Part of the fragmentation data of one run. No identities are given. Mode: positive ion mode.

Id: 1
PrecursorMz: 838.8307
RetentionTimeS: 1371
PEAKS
81.0691 | 8%
90.9765 | 100%
107.9675 | 4%
156.9539 | 10%
158.9645 | 31%
224.9432 | 5%
226.9521 | 77%
226.9952 | 4%
294.9386 | 11%
355.2151 | 4%
362.9276 | 30%
430.9103 | 13%
836.7001 | 6%
837.0614 | 7%

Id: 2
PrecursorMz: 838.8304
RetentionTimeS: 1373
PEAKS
90.9768 | 100%
97.0272 | 4%
156.9554 | 20%
158.9516 | 4%
158.9650 | 18%
198.1285 | 9%
226.9522 | 73%
227.9576 | 6%
292.9274 | 8%
294.9406 | 11%
340.3043 | 4%
362.9305 | 27%
430.9136 | 17%
837.0551 | 4%

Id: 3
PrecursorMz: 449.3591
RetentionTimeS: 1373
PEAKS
57.0701 | 9%
107.9669 | 10%
136.0639 | 7%
149.0247 | 12%
173.0796 | 9%
176.0325 | 8%
176.0676 | 6%
184.9826 | 9%
194.1168 | 8%
217.0905 | 8%
371.1570 | 7%
404.3231 | 6%
408.3345 | 8%
449.3601 | 100%

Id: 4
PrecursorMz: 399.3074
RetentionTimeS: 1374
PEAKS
80.9509 | 6%
81.0174 | 14%
94.0245 | 6%
101.0706 | 11%
123.0410 | 7%
129.0702 | 7%
145.9898 | 9%
158.9659 | 7%
165.1063 | 6%
166.1203 | 9%
199.1364 | 6%
340.1656 | 7%
361.1727 | 8%
399.3083 | 100%

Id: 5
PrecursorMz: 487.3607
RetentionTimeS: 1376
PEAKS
59.0606 | 17%
80.9473 | 11%
81.0180 | 7%
90.9768 | 40%
156.9533 | 9%
158.9646 | 29%
165.1149 | 19%
194.1178 | 13%
216.9263 | 19%
226.9523 | 18%
306.2378 | 14%
314.1882 | 9%
353.2973 | 9%
487.3625 | 100%

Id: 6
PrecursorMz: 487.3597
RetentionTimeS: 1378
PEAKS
63.0462 | 10%
69.0719 | 7%
80.9476 | 18%
81.0185 | 10%
90.9787 | 13%
101.0734 | 10%
107.0687 | 8%
158.9643 | 13%
161.1070 | 8%
174.1324 | 7%
208.1060 | 7%
216.9233 | 15%
226.9527 | 19%
487.3605 | 100%

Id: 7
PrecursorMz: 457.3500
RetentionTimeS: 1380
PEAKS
69.0723 | 18%
80.9576 | 11%
90.9759 | 12%
175.0313 | 14%
184.9824 | 11%
224.1360 | 12%
229.1761 | 8%
246.2312 | 9%
252.9741 | 15%
273.1536 | 12%
291.1736 | 8%
358.2185 | 9%
388.2131 | 12%
457.3513 | 100%

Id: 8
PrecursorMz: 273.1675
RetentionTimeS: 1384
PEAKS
62.9280 | 6%
81.0679 | 10%
97.0656 | 12%
172.0753 | 13%
236.9557 | 4%
238.1632 | 8%
273.1674 | 100%

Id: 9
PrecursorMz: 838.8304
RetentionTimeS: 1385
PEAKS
59.0607 | 5%
90.9767 | 100%
101.0707 | 7%
156.9537 | 8%
158.9648 | 21%
162.9427 | 5%
226.9516 | 88%
294.9388 | 5%
362.9251 | 33%
430.9120 | 20%
488.8749 | 5%
498.9057 | 5%
702.8599 | 5%
836.5718 | 4%

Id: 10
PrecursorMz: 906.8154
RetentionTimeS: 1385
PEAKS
80.9493 | 10%
90.9766 | 100%
157.9581 | 9%
158.9638 | 33%
179.0056 | 8%
226.9524 | 85%
227.9524 | 11%
228.9619 | 8%
294.9400 | 13%
362.9270 | 42%
430.9134 | 44%
431.9184 | 14%
498.9043 | 18%
808.9454 | 11%

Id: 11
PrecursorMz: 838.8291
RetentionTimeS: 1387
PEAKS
90.9766 | 100%
118.0667 | 6%
156.9545 | 19%
158.9662 | 23%
162.0472 | 6%
174.1294 | 8%
214.0735 | 6%
226.9510 | 76%
227.9484 | 5%
294.9397 | 8%
362.9270 | 41%
430.9095 | 10%
498.8990 | 7%
807.0526 | 7%

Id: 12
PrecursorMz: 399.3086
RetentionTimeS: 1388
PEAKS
57.0701 | 13%
81.0196 | 19%
95.0485 | 6%
101.0693 | 11%
106.0673 | 11%
139.0561 | 8%
150.0909 | 8%
158.9701 | 9%
174.1271 | 7%
176.0638 | 7%
231.0994 | 7%
311.1527 | 7%
331.2132 | 11%
399.3083 | 100%

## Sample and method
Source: Pseudomonas aeruginosa
Mass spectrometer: timsTOF Pro
Time: grown to OD600 about 2
Strain: isolate F2165
Method: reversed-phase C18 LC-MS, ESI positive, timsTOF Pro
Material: bacterial cell pellet
Medium: LB medium
Extract: methanol
Dataset: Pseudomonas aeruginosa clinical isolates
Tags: Pseudomonas aeruginosa
Accession: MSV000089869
